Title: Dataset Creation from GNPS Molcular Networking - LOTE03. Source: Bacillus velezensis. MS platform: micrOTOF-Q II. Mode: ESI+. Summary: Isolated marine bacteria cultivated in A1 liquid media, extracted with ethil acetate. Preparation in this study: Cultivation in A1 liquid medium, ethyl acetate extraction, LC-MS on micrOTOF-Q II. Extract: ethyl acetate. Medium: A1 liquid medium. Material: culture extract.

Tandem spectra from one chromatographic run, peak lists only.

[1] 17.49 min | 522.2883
#peak_mz	Abundance
91.0468	2
105.0672	6
107.0820	4
119.0817	3
120.0415	12
121.0650	3
131.0734	2
321.2167	2
349.2144	12
365.2104	4
367.2234	26
368.2406	5
385.2379	100
386.2392	22
387.2414	3
468.3417	4
469.3599	2
470.2686	5
486.2635	7
487.2723	4
488.2795	6
502.2443	7
503.2712	3
504.2728	79
505.2800	28
506.2836	10
520.2654	4
522.2837	35

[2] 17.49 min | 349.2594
#peak_mz	Abundance
98.0642	36
103.0472	53
105.0677	46
107.0746	50
120.0367	39
141.0472	35
146.0204	36
256.0982	65
260.0926	36
278.0931	39
285.1314	51
287.1016	54
288.0922	37
295.2893	33
297.2038	38
300.1844	40
302.0251	52
302.1493	57
304.0987	46
305.2040	35
313.0794	69
315.1850	38
318.1661	69
329.0886	76
331.1200	100
332.1493	59
334.1134	54
347.2554	44

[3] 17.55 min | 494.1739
#peak_mz	Abundance
120.0382	6
269.0992	5
284.1065	5
293.1086	5
299.0954	8
301.0989	6
312.1149	5
324.0865	5
325.1013	6
337.1052	5
339.1194	9
355.1181	8
355.2416	5
358.1166	4
361.1199	11
386.1166	6
414.1237	9
414.3043	14
432.3091	8
450.1707	5
458.1530	15
474.2779	7
476.1575	100
477.1682	26
478.1701	9
492.1973	5
492.2783	5
494.1694	77

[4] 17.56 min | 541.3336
#peak_mz	Abundance
105.0665	18
107.0827	7
109.0557	6
271.2042	14
309.1661	6
333.2239	8
355.2662	14
356.2654	8
387.2552	7
400.1163	7
426.2991	7
452.2837	7
468.3530	11
470.2697	77
471.2729	23
486.3340	6
488.2771	100
489.2851	23
506.2879	75
507.2979	23
508.2844	9
521.2816	8
522.2983	6
523.2767	6
524.2976	56
525.3027	22
526.2959	7
539.2100	9

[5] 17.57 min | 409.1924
#peak_mz	Abundance
105.0693	3
107.0805	4
111.0750	3
123.0827	3
255.2015	3
266.1277	100
267.1236	22
273.1005	3
294.1243	25
295.1223	6
297.2271	5
301.0891	3
309.2557	8
315.2378	7
327.2724	5
328.2658	3
337.2502	20
354.2715	11
355.2675	32
356.2669	18
357.2700	3
372.2841	23
373.2822	37
374.2854	6
389.1442	3
390.2146	3
391.2717	12
407.1562	3

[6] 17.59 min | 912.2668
#peak_mz	Abundance
261.0103	9
262.0111	10
263.0073	13
264.0087	5
282.1790	14
283.1748	10
289.0056	4
290.9915	3
337.2577	2
373.0652	2
374.0535	3
414.2945	3
418.1989	100
419.2001	67
420.2056	14
421.2104	4
431.2755	3
439.3407	5
465.1317	2
471.2753	2
474.2898	2
490.2745	3
497.0655	4
510.3075	5
511.2846	2
524.3258	2
531.3037	2
549.2626	2

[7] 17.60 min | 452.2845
#peak_mz	Abundance
91.0502	2
105.0670	9
107.0835	7
109.0993	5
119.0787	4
121.1012	2
304.1896	2
317.2305	3
321.2566	9
332.2173	3
335.2363	11
336.2426	2
339.2651	21
340.2704	7
353.2468	31
354.2496	7
355.2468	2
371.2543	17
372.2571	3
381.2508	2
399.2524	23
400.2624	8
414.2987	100
415.3025	38
416.3069	7
417.2655	30
418.2687	9
432.3032	4

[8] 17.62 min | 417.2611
#peak_mz	Abundance
91.0522	9
95.0790	6
103.0523	5
105.0582	11
106.0592	8
134.0637	8
150.0553	7
286.1501	7
300.1603	8
310.2216	12
320.2034	15
335.2282	13
338.2109	90
339.2163	19
340.2260	6
353.2485	34
354.2646	10
356.2270	17
362.2198	8
370.2331	13
371.2443	6
372.2556	5
380.2273	100
381.2298	30
398.2334	98
399.2416	38
400.2567	6
401.1447	6

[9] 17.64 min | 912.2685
#peak_mz	Abundance
261.0122	9
262.0045	6
263.0042	15
263.9939	2
265.1557	5
280.6922	2
282.1792	21
283.1831	5
288.9999	2
290.0072	2
291.0088	4
344.0568	2
346.0370	2
363.0863	2
374.0678	2
375.0348	3
418.1981	100
419.2038	51
420.1932	14
421.1989	5
470.2310	4
497.0569	3
499.0610	2
499.3932	2
508.3177	2
557.1575	2
557.2876	2
606.2511	3

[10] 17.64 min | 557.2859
#peak_mz	Abundance
105.0619	1
117.0852	2
265.0854	2
277.0793	3
278.0891	1
279.0904	3
291.0935	1
291.2170	2
292.0963	1
355.2637	2
367.2573	1
373.2771	1
401.1838	1
415.1907	1
421.1571	1
441.1971	5
442.1999	1
454.2594	1
468.2633	2
472.2924	5
473.2892	2
474.2906	1
502.3304	1
539.2673	5
540.2848	2
541.3902	3
555.2859	2
557.2819	100

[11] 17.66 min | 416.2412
#peak_mz	Abundance
105.0597	8
106.0660	6
107.0926	4
118.0739	5
121.1016	4
134.0565	4
150.0509	6
284.1584	4
300.1574	4
310.2065	4
320.1974	10
321.2137	6
335.2416	4
338.2090	46
339.2342	11
353.2348	7
354.2376	4
356.2297	11
357.2144	5
362.2117	8
370.2397	6
380.2245	100
381.2247	20
398.2327	65
399.2506	13
400.2275	4
414.1908	4
414.2973	6

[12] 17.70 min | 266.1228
#peak_mz	Abundance
91.0462	52
93.0377	23
95.0789	58
102.0134	8
104.0434	51
105.0646	92
111.0791	58
117.0709	63
118.0597	69
128.0529	32
130.0598	100
132.0798	54
144.0367	62
221.0934	14
234.2427	23
248.0970	48
248.1812	25
256.1788	55
264.1354	24

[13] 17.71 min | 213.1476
#peak_mz	Abundance
91.0465	5
94.0566	11
95.0556	14
96.0666	8
97.0784	1
98.0584	3
105.0699	1
106.0562	2
107.0577	20
108.0655	2
109.0717	3
111.1075	1
113.0206	2
114.0820	2
115.0508	15
116.0508	4
120.0701	2
121.0737	79
122.0797	100
123.0830	6
133.0770	1
135.0912	5
136.0969	1
140.0445	4
141.0549	3
142.0685	2
168.0711	1
169.0759	1

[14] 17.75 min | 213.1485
#peak_mz	Abundance
91.0491	7
92.0480	2
93.0505	2
94.0603	20
95.0560	21
96.0639	13
97.0817	1
98.0480	3
104.0461	1
105.0594	3
107.0539	15
108.0592	3
109.0657	2
110.0532	2
110.1182	1
111.0756	1
115.0605	9
116.0569	8
121.0730	92
122.0806	100
123.0870	7
128.0699	1
135.0863	4
138.1345	1
140.0314	1
142.0595	2
169.0708	2
198.1201	1

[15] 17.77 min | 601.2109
#peak_mz	Abundance
97.0595	5
105.0618	3
109.0638	5
150.0551	1
159.1054	1
278.1407	2
293.1824	1
313.1414	2
323.2094	2
335.2390	3
353.2511	7
354.2537	2
371.2585	10
372.2635	3
388.1432	1
389.2659	100
390.2714	39
391.2811	7
413.3039	1
430.1082	1
431.3314	4
434.1503	2
451.1494	6
452.1514	3
464.1572	7
465.1594	6
468.2127	3
599.3501	4

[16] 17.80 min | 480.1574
#peak_mz	Abundance
116.0470	20
117.0488	2
144.0442	100
145.0470	8
271.0881	1
273.1025	4
283.0845	1
284.0923	2
286.0738	4
287.0776	1
300.0905	2
301.0977	15
302.1009	3
319.1074	81
320.1109	16
321.1161	2
337.1188	59
338.1197	11
339.1295	1
345.0381	3
363.1003	1
428.3204	1
478.1448	1
480.1503	4

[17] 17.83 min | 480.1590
#peak_mz	Abundance
116.0466	25
117.0496	2
144.0445	100
145.0477	9
272.0930	2
273.1035	4
283.0821	1
284.0932	3
286.0754	4
300.0847	2
301.0965	17
302.1016	3
319.1083	71
320.1116	14
321.1111	1
337.1183	57
338.1207	10
339.1227	1
345.0745	1
428.3100	2
480.1578	2

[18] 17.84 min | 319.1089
#peak_mz	Abundance
103.0318	11
105.0241	10
105.0728	12
107.0641	10
119.0351	11
122.0632	10
146.0557	11
179.1748	10
256.1138	28
261.1421	11
271.0759	11
273.1056	14
273.1912	12
274.1137	15
275.0646	20
276.0955	16
283.2106	12
284.1031	16
286.0802	12
291.0859	10
299.2006	11
300.1119	14
301.1226	17
302.2005	13
303.2277	10
316.3208	14
317.3205	84
319.1089	100

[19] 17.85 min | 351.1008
#peak_mz	Abundance
105.0628	3
115.0530	2
116.0422	3
121.1007	1
145.0426	3
258.0744	3
259.0928	10
260.0850	3
275.1569	3
286.0813	3
287.0810	37
287.2065	2
288.0809	6
289.0918	2
291.0786	7
304.1029	4
305.0869	2
306.1703	2
315.0753	100
316.0792	20
317.0953	3
317.2154	2
318.1251	2
323.1244	3
333.0861	30
333.2227	2
334.0887	6
349.2064	2

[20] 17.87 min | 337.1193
#peak_mz	Abundance
91.0526	14
103.0534	8
105.0296	14
117.0500	8
120.0550	100
121.0593	16
130.0597	16
142.0662	6
162.1093	8
263.0959	7
266.1167	6
276.1036	9
277.1276	9
287.0894	13
290.1163	13
291.2144	6
295.9673	6
301.1387	60
302.1417	7
303.1342	6
309.0453	6
317.0984	7
318.1366	15
319.1397	71
320.1524	14
321.1240	15
335.1028	10
335.1889	13

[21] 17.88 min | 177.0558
#peak_mz	Abundance
75.9670	15
91.0436	20
94.0664	35
95.0576	72
104.0366	22
106.0578	15
107.0639	60
108.0925	22
115.0521	41
121.0695	80
122.0772	52
123.0076	4
123.0887	100
126.9862	8
133.0723	20
149.0113	16
159.1190	11

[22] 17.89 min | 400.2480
#peak_mz	Abundance
95.0800	6
98.0880	12
105.0582	12
112.0473	9
118.0680	6
266.1055	5
313.2289	6
314.1832	6
321.2260	8
330.2556	6
339.2229	16
340.0987	7
347.2409	7
353.1086	6
357.1624	6
364.1039	11
364.2268	39
365.2322	16
366.2467	47
382.1297	32
382.2301	100
383.1186	10
383.2352	22
384.2570	9
385.2469	8
398.1497	7
398.3465	37
400.2448	14

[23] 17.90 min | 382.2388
#peak_mz	Abundance
91.0477	26
95.0815	12
103.0449	12
121.1060	12
255.2063	12
261.0953	15
264.1647	13
275.1465	17
289.1281	16
300.0731	11
320.2176	14
329.2426	94
330.2466	37
335.1446	12
336.2210	13
339.2196	14
347.1364	17
347.2634	21
348.2164	20
354.2177	14
362.1228	12
363.1270	13
364.2156	32
365.1297	100
366.1485	29
367.2321	13
380.1867	16
380.3164	26

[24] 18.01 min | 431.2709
#peak_mz	Abundance
91.0467	3
105.0679	7
107.0832	4
119.0816	3
266.0870	3
281.1862	3
294.0885	3
307.2317	3
311.1924	7
317.2207	6
321.2359	3
324.0993	3
325.2476	15
335.2354	42
336.2413	12
337.2442	3
353.2474	100
354.2490	22
355.2433	5
371.2581	32
372.2596	13
373.1701	4
389.2681	5
398.2407	3
413.2935	19
414.2967	10
415.2971	4
429.2835	5

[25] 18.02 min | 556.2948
#peak_mz	Abundance
105.0621	29
274.1879	28
278.0836	37
288.0888	100
290.1054	70
291.0976	35
301.0988	35
305.0878	27
344.1274	29
355.2627	49
363.1028	32
373.1533	28
414.1886	29
421.1581	28
422.1772	58
440.2076	99
441.2084	52
466.2700	32
502.3238	63
503.3108	29
522.2950	28
538.2807	51
539.2746	32
540.1481	45
540.2873	57
541.2274	50
553.3481	34
554.2590	74

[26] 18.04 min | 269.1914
#peak_mz	Abundance
91.0458	87
92.0599	55
95.0798	63
97.0594	40
102.0391	23
105.0644	93
107.0698	100
109.0496	26
110.0320	27
111.0683	29
117.0089	4
121.0955	35
126.0432	18
128.0544	23
132.0107	11
133.0614	33
135.0832	7
135.8558	9
137.1313	17
159.0986	25
160.1000	9
178.9836	6
251.1676	4
252.1073	39
253.1082	56
266.8278	5
267.2045	25

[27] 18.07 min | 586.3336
#peak_mz	Abundance
120.0408	100
138.0527	25
269.1137	15
275.0745	17
277.0944	14
290.1075	15
293.0864	42
312.1042	15
323.1787	22
343.0988	24
353.2456	35
371.2610	24
390.2709	15
393.1392	20
405.1483	14
413.2956	21
414.3036	38
430.2832	19
431.2848	22
450.1513	42
496.1961	17
566.3007	17
568.2401	15
569.2117	19
569.3342	17
584.2199	15
584.2849	19
584.3290	17

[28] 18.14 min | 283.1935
#peak_mz	Abundance
90.0305	9
91.0470	39
92.0505	7
95.0768	10
97.0578	7
99.0755	28
103.0402	25
104.0532	6
104.8974	4
105.0646	100
107.0495	12
109.0551	31
110.0702	10
115.0474	15
118.0598	12
121.0909	5
123.1150	12
130.0595	11
135.1337	9
151.1108	14
153.0839	12
166.0534	10
265.0618	39
266.0989	9
267.1017	17
268.0310	11
281.1727	17
283.1935	8

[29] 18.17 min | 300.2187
#peak_mz	Abundance
91.0478	15
92.0507	3
93.0657	4
95.0672	3
99.0747	12
103.0513	16
104.0570	3
105.0674	100
106.0710	11
107.0790	32
108.0808	3
109.0613	9
111.0625	2
115.0532	3
117.0809	2
121.0972	7
122.0992	2
125.0934	4
127.1038	3
129.0683	3
131.0816	6
133.0661	5
151.0993	4
247.1591	2
256.1681	2
265.1806	19
266.1841	4
283.1854	7

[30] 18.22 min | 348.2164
#peak_mz	Abundance
91.0457	21
95.0176	18
100.0694	17
105.0321	19
111.0614	22
119.0722	18
120.0451	17
123.0409	41
136.0834	32
144.0415	16
149.1712	17
268.1013	17
277.1302	16
289.0869	16
293.2368	22
295.2240	17
301.1700	15
303.1646	19
314.1788	22
315.1578	21
328.1492	18
329.0709	25
330.0944	18
331.1373	100
332.1549	45
333.0815	19
333.1521	24
346.1337	16

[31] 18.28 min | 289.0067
#peak_mz	Abundance
91.0443	5
94.0650	4
97.0037	15
98.9816	5
103.0574	4
106.0646	4
107.0931	5
109.0001	12
109.0682	5
110.9938	4
111.0529	8
112.0413	4
113.0365	5
117.0668	4
124.0379	4
129.0659	4
129.9711	4
137.0253	4
151.0716	4
184.0154	4
255.1080	4
261.0051	100
262.0047	10
263.0117	5
271.1707	5
273.9842	3
274.1930	3
287.1194	6

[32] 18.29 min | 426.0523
#peak_mz	Abundance
91.0480	3
109.0099	2
110.0138	2
111.0162	1
120.0429	4
123.0236	15
124.0304	15
125.0357	5
138.0476	10
151.0213	3
152.0298	2
153.0358	1
156.0088	4
158.0209	1
166.0396	1
171.0327	5
184.0040	3
199.0267	4
212.0070	4
213.0077	1
245.9853	2
261.0076	100
262.0103	18
263.0044	16
289.0016	19
290.0004	2
290.9987	2
355.2606	2

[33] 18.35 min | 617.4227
#peak_mz	Abundance
105.0636	2
107.0872	2
112.1064	2
137.0202	8
261.1246	5
265.1549	2
278.1516	2
282.1795	2
288.1651	2
319.2497	2
332.1918	2
337.2589	3
349.2283	2
418.1931	2
441.2249	2
455.2934	2
479.1924	2
485.2367	24
563.3831	100
564.3886	43
565.3864	10
577.2342	3
581.3921	21
582.3945	9
583.4060	2
599.4116	4
600.4042	2
615.2910	2

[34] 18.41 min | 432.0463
#peak_mz	Abundance
91.0497	5
94.0564	4
97.0139	4
98.0055	10
99.0222	26
105.0699	5
106.0319	6
123.0232	4
126.0346	60
254.9823	4
261.0092	100
262.0084	16
263.0001	21
264.9964	10
270.0034	10
274.0965	5
289.0042	39
289.9955	6
290.9929	5
293.1150	5
298.0043	6
384.0417	10
385.0556	19
386.0614	8
399.2832	5
413.2799	6
414.1675	5
430.1331	5

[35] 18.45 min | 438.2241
#peak_mz	Abundance
95.0784	17
110.0662	17
277.2084	37
305.0861	16
320.2295	18
327.2384	16
341.2340	28
348.2139	56
355.2312	75
357.2521	24
369.2509	15
373.2337	68
374.2449	27
383.2198	16
383.2803	16
385.2201	28
387.2718	45
401.2326	86
402.2384	30
404.2222	24
405.2657	39
409.1369	16
419.2381	20
421.1504	23
421.2373	22
422.1540	24
436.2675	25
438.2274	100

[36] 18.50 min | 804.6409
#peak_mz	Abundance
122.0654	17
274.1805	21
300.1819	25
314.2034	15
321.1509	17
339.1317	16
340.2195	18
356.2665	43
368.2580	19
369.2617	17
380.3094	32
382.2758	16
399.2704	16
425.3214	17
446.1506	16
477.4696	17
478.3573	17
504.3480	17
507.4470	19
519.4030	21
547.4193	17
696.5682	51
697.5757	100
698.6040	33
714.5888	61
715.5805	61
716.5651	28
733.6005	24

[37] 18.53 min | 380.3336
#peak_mz	Abundance
98.0913	16
99.0938	1
105.0687	1
107.0826	1
109.0998	1
126.1260	1
133.0989	1
364.3003	2
365.3000	1
378.3143	2
380.3313	100

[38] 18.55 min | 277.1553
#peak_mz	Abundance
92.0444	33
93.0746	37
95.0759	43
100.0744	73
103.0483	65
105.0864	29
107.0792	42
108.0804	32
120.0508	29
121.0252	100
127.1179	14
130.0591	26
131.0537	56
132.0475	38
146.0214	31
147.0706	27
149.0256	25
167.1031	27
170.0754	22
188.0690	27
249.0491	49
258.1406	54
259.1418	15
259.3115	11
260.1532	35
265.9219	10
271.0769	22
275.1283	55

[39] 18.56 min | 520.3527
#peak_mz	Abundance
105.0676	18
107.0916	10
119.0788	10
120.0414	23
277.2196	12
279.1547	18
293.0915	18
296.0990	9
298.1215	11
309.1953	11
312.0966	10
352.1797	10
355.2620	100
356.2600	24
373.2687	28
387.1765	10
391.1667	9
394.0299	10
403.2258	10
441.3273	9
468.3435	14
471.3055	10
486.2285	12
486.3228	10
487.3138	10
503.3235	52
504.2839	26
518.1616	16

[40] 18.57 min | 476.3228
#peak_mz	Abundance
121.0510	13
272.0803	18
280.0746	17
310.0846	18
323.1934	18
328.1021	14
340.1682	19
341.0878	27
351.1450	16
367.1313	13
390.4189	14
392.1209	13
420.4178	39
422.4184	16
423.2793	14
438.4276	77
439.4371	24
440.2057	14
440.3005	15
456.4366	78
457.4465	45
458.1474	18
459.2149	14
459.2858	17
461.3159	17
473.4351	24
474.2001	33
474.4462	100

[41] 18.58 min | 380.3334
#peak_mz	Abundance
98.0910	23
99.0936	1
105.0669	1
107.0826	1
109.0976	1
126.1239	1
133.0978	1
364.3011	2
365.3047	1
378.3174	2
380.3321	100

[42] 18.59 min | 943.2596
#peak_mz	Abundance
137.0163	3
261.0076	5
262.0080	3
263.0084	5
263.9990	2
282.1751	9
283.1754	9
289.0036	3
291.0006	5
343.2480	2
344.2502	2
355.2488	3
372.0258	2
373.0382	3
392.0521	2
417.9386	2
418.1974	100
419.1999	64
420.2051	12
421.2039	3
435.2859	2
444.2031	2
465.3425	2
524.3009	2
527.0735	3
529.3247	2
556.3600	2
637.2495	3

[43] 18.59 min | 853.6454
#peak_mz	Abundance
107.0938	11
109.1167	10
110.0996	9
121.0959	7
293.2162	9
295.1626	8
298.0110	7
327.3020	8
328.2939	7
387.2349	9
399.2399	7
400.2217	8
464.1402	7
535.3365	9
578.4224	11
646.5076	11
727.5681	24
728.5654	100
729.5714	39
730.5889	10
746.5499	16
763.5866	9
764.5867	37
765.6140	11
782.5917	17
783.6176	10
818.6185	15
819.6102	11

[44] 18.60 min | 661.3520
#peak_mz	Abundance
105.0653	2
156.0425	2
174.0606	2
301.2217	2
391.2783	2
452.2621	1
470.2676	4
471.2815	2
488.2805	10
489.2851	4
490.2792	1
506.2924	14
507.2867	5
524.2990	100
525.3041	32
526.3009	6
527.2953	1
625.3178	2
626.3358	1
643.3354	2
644.3463	1
661.3462	18

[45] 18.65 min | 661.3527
#peak_mz	Abundance
105.0693	2
120.0493	2
257.1812	2
309.2643	5
337.2475	2
355.2610	4
356.2659	2
373.2722	10
374.2810	3
391.2827	25
392.3024	4
408.3155	3
452.2434	3
470.2668	7
488.2844	13
489.2793	8
506.2901	16
507.3059	6
524.3021	100
525.3002	37
526.3048	10
622.4098	2
623.4091	3
625.3246	4
643.3333	3
644.3476	2
659.3638	3
661.3447	27

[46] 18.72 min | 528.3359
#peak_mz	Abundance
91.0473	2
101.0536	2
105.0650	5
107.0836	5
109.0978	4
119.0827	5
120.0418	87
121.0443	7
131.0866	2
133.1001	2
138.0541	11
145.1006	5
147.1136	2
309.2567	20
310.2580	5
319.2446	2
337.2508	12
338.2579	3
355.2625	99
356.2674	28
357.2707	4
373.2740	100
374.2769	22
375.2809	4
391.2837	34
392.2870	9
473.3279	5
512.4666	2

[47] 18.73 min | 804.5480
#peak_mz	Abundance
122.0599	1
354.2388	1
368.2245	2
386.2308	2
396.2491	4
397.2651	1
399.1664	1
413.2652	69
414.0243	1
414.2660	100
414.7701	1
415.2697	29
416.2685	4
417.1899	2
418.2572	3
454.2928	7
455.2952	8
456.2968	2
689.2036	1
804.5433	9

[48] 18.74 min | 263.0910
#peak_mz	Abundance
97.0059	18
99.0300	30
100.0256	21
101.0648	18
105.0707	26
107.0757	21
108.0723	20
116.0526	54
116.9424	7
117.0476	21
119.0849	22
126.0432	53
127.0204	19
129.0615	22
144.0509	100
239.9206	20
260.8019	11
261.2075	19

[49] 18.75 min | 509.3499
#peak_mz	Abundance
101.0602	2
105.0692	3
107.0809	2
118.0877	7
123.0762	2
147.1184	1
309.2531	2
319.2305	2
337.2390	7
338.2499	2
353.2477	2
355.0846	1
355.2606	100
356.2637	27
357.2803	3
370.1994	3
371.2312	2
372.0387	1
372.2378	2
373.1234	1
373.2707	10
374.2909	2
455.3198	5
456.3170	4
473.3279	3
474.3265	2
494.4200	3
507.2537	2

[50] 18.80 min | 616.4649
#peak_mz	Abundance
91.0476	11
104.0432	8
107.0702	8
117.0856	37
120.0440	9
272.2939	8
287.2130	8
291.2126	54
307.1841	11
309.2252	15
337.2476	8
349.2497	38
355.2700	8
367.2622	18
373.2561	9
380.3293	13
407.2990	18
408.3130	11
425.3203	30
458.1963	9
480.1494	17
481.1365	9
579.3618	9
599.4423	100
600.4370	33
613.3882	8
614.2355	15
614.4241	10

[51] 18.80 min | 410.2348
#peak_mz	Abundance
91.0523	3
93.0664	3
105.0667	10
107.0847	10
109.0965	7
119.0839	4
121.0982	3
131.0881	3
133.0987	3
145.0959	3
266.1292	13
294.1212	4
309.2550	71
310.2601	27
311.2681	4
319.2399	3
327.2724	4
337.2499	21
338.2527	14
355.2630	100
356.2661	42
357.2728	10
361.0286	3
373.2733	94
374.2759	39
375.2780	5
391.2808	19
392.2799	8
